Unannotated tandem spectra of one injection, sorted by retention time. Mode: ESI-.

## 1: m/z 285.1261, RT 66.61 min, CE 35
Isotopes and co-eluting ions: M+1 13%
1. [223.284, 4]
2. [225.203, 6]
3. [239.111, 6]
4. [241.105, 22]
5. [249.104, 5]
6. [257.291, 4]
7. [265.249, 3]
8. [267.088, 100]
9. [268.085, 7]
10. [269.108, 11]

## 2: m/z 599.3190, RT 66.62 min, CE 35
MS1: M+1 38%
1. [223.106, 6]
2. [241.145, 50]
3. [283.193, 100]
4. [315.137, 30]
5. [419.247, 32]
6. [422.782, 4]
7. [437.343, 7]
8. [468.301, 5]
9. [538.099, 5]
10. [553.101, 22]
11. [555.340, 6]
12. [562.912, 7]
13. [580.444, 3]
14. [581.566, 9]

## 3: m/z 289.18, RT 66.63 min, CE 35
1. [271.302, 100]

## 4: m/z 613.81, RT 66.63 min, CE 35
1. [284.254, 22]
2. [447.466, 17]
3. [452.086, 18]
4. [454.295, 21]
5. [510.557, 19]
6. [520.823, 24]
7. [539.685, 39]
8. [564.774, 47]
9. [567.108, 39]
10. [575.063, 19]
11. [578.653, 37]
12. [586.704, 15]
13. [595.207, 100]
14. [596.122, 46]

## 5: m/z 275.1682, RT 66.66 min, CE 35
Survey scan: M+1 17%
1. [257.209, 100]

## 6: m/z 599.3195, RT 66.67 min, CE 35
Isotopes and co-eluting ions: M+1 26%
1. [241.016, 22]
2. [283.297, 100]
3. [315.027, 36]
4. [419.322, 63]
5. [437.293, 4]
6. [453.265, 3]
7. [481.979, 4]
8. [493.679, 4]
9. [546.141, 5]
10. [553.180, 12]
11. [571.552, 7]
12. [581.210, 5]
13. [589.866, 4]

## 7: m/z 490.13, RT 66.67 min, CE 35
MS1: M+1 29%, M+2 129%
1. [374.835, 3]
2. [446.103, 6]
3. [452.326, 6]
4. [454.214, 100]
5. [455.156, 4]
6. [471.851, 3]
7. [473.453, 6]

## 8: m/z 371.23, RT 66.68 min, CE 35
1. [261.199, 4]
2. [275.235, 8]
3. [297.303, 6]
4. [298.308, 4]
5. [299.088, 7]
6. [311.179, 8]
7. [313.134, 8]
8. [325.117, 5]
9. [335.125, 8]
10. [336.266, 8]
11. [347.004, 3]
12. [353.231, 100]
13. [354.022, 3]

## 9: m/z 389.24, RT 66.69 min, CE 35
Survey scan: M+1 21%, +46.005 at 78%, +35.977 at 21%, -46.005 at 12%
1. [253.139, 8]
2. [294.808, 3]
3. [301.333, 4]
4. [302.926, 9]
5. [307.333, 10]
6. [309.222, 35]
7. [313.150, 10]
8. [327.383, 3]
9. [329.316, 5]
10. [343.094, 15]
11. [346.178, 4]
12. [352.992, 21]
13. [371.180, 100]
14. [372.158, 9]

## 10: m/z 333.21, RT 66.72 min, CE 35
1. [255.288, 7]
2. [271.269, 11]
3. [297.311, 8]
4. [315.172, 100]

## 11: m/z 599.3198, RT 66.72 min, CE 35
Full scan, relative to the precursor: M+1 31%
1. [222.964, 15]
2. [241.118, 71]
3. [242.136, 8]
4. [284.300, 72]
5. [315.149, 57]
6. [338.088, 5]
7. [395.303, 8]
8. [419.298, 100]
9. [420.207, 21]
10. [437.497, 4]
11. [470.255, 4]
12. [554.166, 8]
13. [563.937, 20]
14. [582.539, 6]

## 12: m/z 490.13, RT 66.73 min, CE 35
1. [444.240, 7]
2. [452.296, 7]
3. [454.262, 100]

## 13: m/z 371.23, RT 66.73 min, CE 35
1. [243.026, 3]
2. [271.193, 5]
3. [273.078, 4]
4. [283.050, 4]
5. [299.162, 5]
6. [325.177, 7]
7. [327.189, 5]
8. [337.156, 7]
9. [339.660, 4]
10. [351.747, 4]
11. [353.256, 100]

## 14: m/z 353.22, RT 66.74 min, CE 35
1. [257.179, 3]
2. [259.279, 9]
3. [285.144, 5]
4. [295.282, 4]
5. [307.102, 9]
6. [309.271, 10]
7. [317.149, 9]
8. [318.025, 6]
9. [335.245, 100]
10. [337.238, 14]

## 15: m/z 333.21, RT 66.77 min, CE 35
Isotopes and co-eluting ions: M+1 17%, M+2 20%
1. [255.170, 6]
2. [271.341, 13]
3. [287.246, 3]
4. [289.077, 3]
5. [297.364, 11]
6. [299.267, 3]
7. [315.243, 100]

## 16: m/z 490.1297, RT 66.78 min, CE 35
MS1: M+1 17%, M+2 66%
1. [394.004, 4]
2. [401.405, 4]
3. [434.329, 6]
4. [443.432, 7]
5. [444.322, 5]
6. [454.226, 100]
7. [467.961, 5]
8. [472.722, 6]

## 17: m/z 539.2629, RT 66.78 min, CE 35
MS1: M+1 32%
1. [293.102, 3]
2. [377.321, 100]
3. [407.158, 4]
4. [471.181, 3]
5. [493.432, 10]
6. [495.660, 4]
7. [521.319, 17]

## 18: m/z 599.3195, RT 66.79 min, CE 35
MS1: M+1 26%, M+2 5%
1. [241.058, 49]
2. [284.326, 41]
3. [315.074, 100]
4. [321.328, 5]
5. [369.230, 4]
6. [419.394, 68]
7. [420.306, 6]
8. [494.091, 6]
9. [553.945, 5]
10. [563.151, 5]
11. [563.884, 17]
12. [581.193, 11]
13. [582.110, 28]
14. [583.936, 5]

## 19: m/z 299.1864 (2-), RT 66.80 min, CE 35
1. [136.957, 5]
2. [199.180, 6]
3. [226.901, 3]
4. [237.100, 41]
5. [239.133, 6]
6. [253.296, 29]
7. [254.263, 5]
8. [255.294, 38]
9. [263.204, 30]
10. [264.038, 6]
11. [271.202, 4]
12. [281.228, 100]
13. [282.226, 7]
14. [282.952, 12]

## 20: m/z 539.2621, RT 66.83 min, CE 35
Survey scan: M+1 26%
1. [377.336, 100]
2. [493.148, 4]
3. [501.464, 3]
4. [521.525, 5]

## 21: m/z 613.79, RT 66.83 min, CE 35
1. [270.195, 51]
2. [285.024, 41]
3. [444.490, 34]
4. [509.110, 63]
5. [524.165, 49]
6. [529.953, 100]
7. [551.461, 44]
8. [569.210, 64]
9. [569.896, 46]
10. [574.600, 65]
11. [577.598, 87]
12. [581.446, 46]
13. [595.949, 79]
14. [605.614, 84]

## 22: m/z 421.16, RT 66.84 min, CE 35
1. [153.001, 12]
2. [193.038, 100]
3. [227.103, 6]
4. [293.351, 5]
5. [302.993, 5]
6. [304.924, 7]
7. [333.186, 11]
8. [343.180, 11]
9. [357.440, 10]
10. [361.259, 6]
11. [374.983, 8]
12. [377.411, 9]
13. [386.365, 19]
14. [403.252, 6]

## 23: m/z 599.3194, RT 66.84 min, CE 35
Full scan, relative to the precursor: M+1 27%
1. [241.002, 64]
2. [284.341, 35]
3. [315.117, 98]
4. [316.058, 16]
5. [400.371, 8]
6. [419.357, 100]
7. [420.341, 15]
8. [471.043, 8]
9. [539.686, 14]
10. [540.905, 11]
11. [553.657, 9]
12. [556.053, 10]
13. [563.965, 13]
14. [582.515, 12]

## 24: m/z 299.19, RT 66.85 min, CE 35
1. [197.152, 4]
2. [199.895, 3]
3. [201.074, 4]
4. [237.261, 55]
5. [239.249, 14]
6. [241.173, 8]
7. [253.205, 17]
8. [255.141, 52]
9. [263.136, 53]
10. [263.924, 17]
11. [281.218, 100]
12. [282.179, 3]
13. [283.236, 13]
14. [284.093, 10]

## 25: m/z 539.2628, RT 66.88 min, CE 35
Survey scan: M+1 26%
1. [377.283, 100]
2. [403.185, 4]
3. [443.534, 5]
4. [493.180, 4]
5. [503.162, 5]
6. [520.719, 4]
7. [521.461, 11]

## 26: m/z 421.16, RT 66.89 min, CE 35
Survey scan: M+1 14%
1. [152.979, 13]
2. [193.040, 100]
3. [226.995, 12]
4. [261.022, 4]
5. [353.178, 4]
6. [357.349, 4]
7. [361.147, 5]
8. [374.991, 5]
9. [377.366, 5]
10. [385.251, 10]
11. [386.120, 5]
12. [402.789, 14]
13. [404.327, 3]
14. [405.476, 4]

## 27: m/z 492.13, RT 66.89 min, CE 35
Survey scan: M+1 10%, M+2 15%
1. [160.889, 6]
2. [175.180, 3]
3. [394.026, 7]
4. [396.039, 5]
5. [404.112, 3]
6. [421.977, 4]
7. [443.390, 4]
8. [445.290, 19]
9. [454.166, 49]
10. [455.380, 32]
11. [456.272, 100]
12. [457.367, 4]
13. [473.707, 24]

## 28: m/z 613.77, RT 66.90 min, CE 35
1. [265.110, 71]
2. [349.336, 70]
3. [441.380, 81]
4. [459.115, 70]
5. [461.135, 48]
6. [489.581, 68]
7. [518.240, 43]
8. [529.454, 50]
9. [565.677, 37]
10. [568.002, 79]
11. [577.483, 84]
12. [595.095, 49]
13. [596.001, 100]
14. [604.675, 33]

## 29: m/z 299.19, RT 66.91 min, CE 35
1. [170.953, 5]
2. [198.826, 4]
3. [219.235, 4]
4. [227.284, 4]
5. [237.223, 73]
6. [253.136, 26]
7. [255.311, 33]
8. [263.131, 42]
9. [263.748, 5]
10. [267.103, 3]
11. [281.211, 100]
12. [282.103, 3]
13. [283.286, 19]
14. [285.003, 4]

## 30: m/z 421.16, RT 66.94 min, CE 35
1. [152.886, 23]
2. [193.145, 100]
3. [215.930, 4]
4. [227.096, 12]
5. [330.899, 7]
6. [360.810, 4]
7. [375.057, 6]
8. [376.939, 6]
9. [385.820, 11]
10. [386.446, 15]
11. [402.753, 4]
12. [403.471, 7]

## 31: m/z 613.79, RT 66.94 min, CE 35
1. [367.800, 33]
2. [453.303, 26]
3. [497.942, 82]
4. [510.053, 71]
5. [517.319, 28]
6. [529.590, 66]
7. [538.234, 56]
8. [541.111, 39]
9. [567.456, 35]
10. [569.081, 34]
11. [570.226, 42]
12. [576.330, 27]
13. [577.774, 71]
14. [595.663, 100]

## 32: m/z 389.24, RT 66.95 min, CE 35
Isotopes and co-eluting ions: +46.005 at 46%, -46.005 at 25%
1. [143.036, 7]
2. [185.000, 4]
3. [205.027, 6]
4. [247.218, 7]
5. [257.259, 5]
6. [261.227, 7]
7. [307.341, 17]
8. [343.031, 19]
9. [347.045, 14]
10. [353.333, 7]
11. [362.046, 9]
12. [371.266, 100]
13. [372.226, 22]
14. [373.395, 7]

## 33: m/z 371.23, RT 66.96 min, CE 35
1. [229.237, 6]
2. [271.925, 9]
3. [313.142, 5]
4. [353.336, 100]

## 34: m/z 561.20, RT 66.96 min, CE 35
1. [373.008, 25]
2. [399.449, 71]
3. [457.046, 33]
4. [465.349, 46]
5. [478.031, 37]
6. [492.989, 29]
7. [498.844, 28]
8. [500.183, 26]
9. [515.203, 100]
10. [516.826, 49]
11. [523.160, 25]
12. [525.184, 43]
13. [542.886, 93]
14. [558.129, 51]

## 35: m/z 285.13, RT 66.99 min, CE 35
1. [202.021, 4]
2. [205.086, 5]
3. [211.258, 4]
4. [223.110, 4]
5. [225.256, 5]
6. [241.189, 39]
7. [246.946, 3]
8. [248.910, 9]
9. [267.198, 100]
10. [268.125, 7]
11. [269.284, 5]

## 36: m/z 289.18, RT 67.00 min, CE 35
1. [271.188, 100]

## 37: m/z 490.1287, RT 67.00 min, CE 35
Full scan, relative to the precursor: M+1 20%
1. [420.271, 4]
2. [445.258, 12]
3. [445.967, 5]
4. [448.183, 6]
5. [454.186, 31]
6. [455.259, 27]
7. [456.320, 100]
8. [474.409, 4]

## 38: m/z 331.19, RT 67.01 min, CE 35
1. [234.999, 4]
2. [285.057, 4]
3. [295.281, 24]
4. [313.232, 100]
5. [315.183, 4]

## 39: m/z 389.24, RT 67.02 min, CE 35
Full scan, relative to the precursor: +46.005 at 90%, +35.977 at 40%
1. [227.225, 18]
2. [233.290, 9]
3. [261.164, 11]
4. [289.156, 11]
5. [293.110, 37]
6. [299.055, 14]
7. [300.369, 12]
8. [309.285, 24]
9. [321.267, 12]
10. [329.112, 10]
11. [343.128, 15]
12. [351.312, 9]
13. [371.228, 100]
14. [372.317, 11]

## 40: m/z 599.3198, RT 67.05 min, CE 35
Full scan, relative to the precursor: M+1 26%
1. [223.052, 12]
2. [240.994, 56]
3. [255.202, 4]
4. [315.135, 55]
5. [333.204, 7]
6. [419.357, 100]
7. [445.168, 6]
8. [506.190, 5]
9. [523.398, 15]
10. [541.024, 8]
11. [553.265, 14]
12. [561.094, 4]
13. [581.111, 25]
14. [582.106, 14]

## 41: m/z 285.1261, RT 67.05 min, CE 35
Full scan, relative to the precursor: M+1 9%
1. [171.146, 5]
2. [223.173, 15]
3. [225.184, 6]
4. [227.016, 7]
5. [238.931, 3]
6. [241.230, 20]
7. [265.300, 5]
8. [267.105, 100]
9. [268.081, 8]
10. [269.260, 14]

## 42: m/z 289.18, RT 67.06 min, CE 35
1. [271.212, 100]
2. [273.119, 4]

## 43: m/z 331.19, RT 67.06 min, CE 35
1. [235.061, 8]
2. [269.210, 4]
3. [285.102, 3]
4. [295.298, 29]
5. [297.341, 7]
6. [313.299, 100]

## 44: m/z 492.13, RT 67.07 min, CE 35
1. [250.891, 5]
2. [277.089, 8]
3. [295.173, 7]
4. [299.114, 5]
5. [345.035, 9]
6. [445.399, 12]
7. [446.916, 19]
8. [448.326, 14]
9. [454.307, 96]
10. [455.667, 80]
11. [456.413, 100]
12. [465.735, 8]
13. [473.531, 6]
14. [474.464, 6]

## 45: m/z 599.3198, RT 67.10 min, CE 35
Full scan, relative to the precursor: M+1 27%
1. [223.066, 5]
2. [240.991, 37]
3. [283.293, 100]
4. [315.156, 33]
5. [419.277, 30]
6. [482.827, 4]
7. [553.257, 5]
8. [555.419, 4]
9. [563.117, 3]
10. [567.934, 6]
11. [574.655, 4]
12. [581.631, 9]

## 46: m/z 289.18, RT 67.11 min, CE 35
1. [271.291, 100]

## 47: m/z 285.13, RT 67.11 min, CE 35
1. [197.139, 7]
2. [223.203, 6]
3. [225.280, 5]
4. [241.226, 26]
5. [241.931, 5]
6. [248.952, 7]
7. [249.989, 5]
8. [255.136, 5]
9. [267.227, 100]
10. [268.138, 12]
11. [269.261, 16]

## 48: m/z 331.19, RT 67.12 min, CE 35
1. [269.168, 3]
2. [295.305, 16]
3. [313.261, 100]

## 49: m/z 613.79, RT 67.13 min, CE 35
1. [234.120, 28]
2. [260.228, 16]
3. [271.148, 41]
4. [297.725, 15]
5. [425.210, 15]
6. [428.137, 20]
7. [454.243, 17]
8. [564.546, 27]
9. [567.182, 52]
10. [569.146, 100]
11. [576.117, 15]
12. [577.950, 60]
13. [595.182, 71]
14. [595.940, 36]

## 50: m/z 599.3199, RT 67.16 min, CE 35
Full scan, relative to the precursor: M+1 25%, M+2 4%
1. [241.068, 39]
2. [296.909, 4]
3. [315.167, 69]
4. [333.223, 16]
5. [419.390, 100]
6. [440.268, 8]
7. [475.452, 9]
8. [536.705, 5]
9. [553.210, 32]
10. [563.784, 11]
11. [581.043, 8]
12. [581.787, 10]
13. [582.890, 8]

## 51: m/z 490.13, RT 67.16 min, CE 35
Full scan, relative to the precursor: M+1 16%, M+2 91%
1. [347.272, 3]
2. [399.177, 3]
3. [443.311, 5]
4. [444.122, 8]
5. [452.202, 5]
6. [453.517, 5]
7. [454.283, 100]
8. [455.260, 6]
9. [460.726, 3]
10. [471.424, 7]

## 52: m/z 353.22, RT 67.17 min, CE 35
1. [259.192, 13]
2. [283.298, 3]
3. [305.704, 3]
4. [316.831, 4]
5. [335.230, 100]
6. [336.198, 6]
7. [337.243, 17]

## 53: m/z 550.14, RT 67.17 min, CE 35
1. [219.900, 48]
2. [307.709, 10]
3. [454.262, 79]
4. [462.151, 8]
5. [465.726, 7]
6. [475.325, 7]
7. [476.132, 8]
8. [486.920, 7]
9. [503.128, 15]
10. [504.099, 14]
11. [506.619, 7]
12. [512.106, 13]
13. [514.009, 100]
14. [532.161, 12]

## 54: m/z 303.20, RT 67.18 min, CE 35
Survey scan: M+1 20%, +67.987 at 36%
1. [285.288, 100]
2. [287.290, 4]

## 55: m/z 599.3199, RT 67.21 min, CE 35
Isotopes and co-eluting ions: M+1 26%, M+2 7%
1. [224.152, 6]
2. [241.013, 27]
3. [283.354, 100]
4. [315.213, 28]
5. [419.272, 23]
6. [420.402, 13]
7. [503.360, 6]
8. [553.799, 6]
9. [581.340, 9]
10. [582.415, 4]

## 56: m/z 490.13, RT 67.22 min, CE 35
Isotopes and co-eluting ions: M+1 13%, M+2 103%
1. [443.705, 9]
2. [454.195, 100]
3. [471.265, 5]

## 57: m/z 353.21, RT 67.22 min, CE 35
1. [215.227, 3]
2. [259.218, 8]
3. [307.043, 4]
4. [309.012, 10]
5. [315.247, 6]
6. [317.131, 6]
7. [335.327, 100]
8. [336.283, 5]
9. [337.388, 22]

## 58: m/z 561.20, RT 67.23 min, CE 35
1. [322.122, 25]
2. [410.199, 18]
3. [447.440, 27]
4. [465.757, 56]
5. [477.046, 46]
6. [487.876, 20]
7. [489.025, 24]
8. [498.487, 32]
9. [514.147, 33]
10. [515.021, 100]
11. [523.235, 52]
12. [525.291, 84]
13. [542.723, 51]
14. [543.364, 60]

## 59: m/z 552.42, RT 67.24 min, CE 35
1. [184.117, 4]
2. [218.793, 8]
3. [221.783, 36]
4. [353.171, 4]
5. [449.874, 4]
6. [453.798, 6]
7. [456.262, 100]
8. [457.348, 16]
9. [460.152, 7]
10. [507.886, 5]
11. [513.977, 40]
12. [516.201, 39]
13. [534.087, 9]
14. [534.812, 16]

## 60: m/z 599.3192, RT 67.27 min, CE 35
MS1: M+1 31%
1. [241.086, 52]
2. [283.342, 100]
3. [315.169, 96]
4. [397.833, 5]
5. [419.324, 88]
6. [433.204, 4]
7. [437.406, 6]
8. [475.989, 3]
9. [518.045, 6]
10. [533.869, 3]
11. [564.114, 21]
12. [577.926, 8]
13. [581.959, 6]

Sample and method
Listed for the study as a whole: food metagenome, blank sample
Acquired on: LTQ-FT (Thermo Fisher Scientific)
Sample: organism: food metagenome; food: Yogurt
Dataset: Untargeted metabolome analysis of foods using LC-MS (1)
